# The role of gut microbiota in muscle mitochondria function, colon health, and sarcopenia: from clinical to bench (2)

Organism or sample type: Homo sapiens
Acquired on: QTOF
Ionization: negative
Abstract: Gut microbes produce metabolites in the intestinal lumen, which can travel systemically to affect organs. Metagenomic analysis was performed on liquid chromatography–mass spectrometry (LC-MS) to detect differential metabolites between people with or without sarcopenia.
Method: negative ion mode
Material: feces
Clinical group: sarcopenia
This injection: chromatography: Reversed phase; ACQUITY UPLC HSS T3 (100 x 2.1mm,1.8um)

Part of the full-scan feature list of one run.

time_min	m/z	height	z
1.08	203.104	4.7e2	-
1.09	125.874	1.2e3	-
1.09	101.025	1.1e3	-
1.09	259.816	6.4e2	-
1.09	103.920	4.7e2	-
1.10	187.108	1.1e3	-
1.10	201.802	9.7e2	-
1.10	127.870	7.7e2	-
1.10	177.845	6.4e2	-
1.10	179.841	5.3e2	-
1.10	116.929	5.2e2	-
1.10	225.928	4.9e2	-
1.10	158.847	4.2e2	-
1.10	244.130	6.1e2	-
1.10	393.893	3.0e2	-
1.11	435.127	1.3e3	-
1.11	173.093	6.1e2	-
1.11	286.094	5.5e2	-
1.11	437.126	5.2e2	-
1.11	222.077	4.1e2	-
1.11	279.076	3.9e2	-
1.12	386.093	1.3e3	-
1.12	92.026	1.2e3	-
1.12	323.097	1.2e3	-
1.12	187.068	1.2e3	-
1.12	140.010	1.1e3	-
1.12	415.171	1.0e3	-
1.12	228.098	9.7e2	-
1.12	217.119	9.5e2	-
1.12	374.129	9.4e2	-
1.12	423.125	8.8e2	-
1.12	305.087	8.1e2	-
1.12	150.042	8.0e2	-
1.12	313.141	6.8e2	-
1.12	244.084	6.6e2	-
1.12	497.118	6.5e2	-
1.12	191.056	6.2e2	-
1.12	300.118	6.2e2	-
1.12	160.062	6.1e2	-
1.12	356.145	6.0e2	-
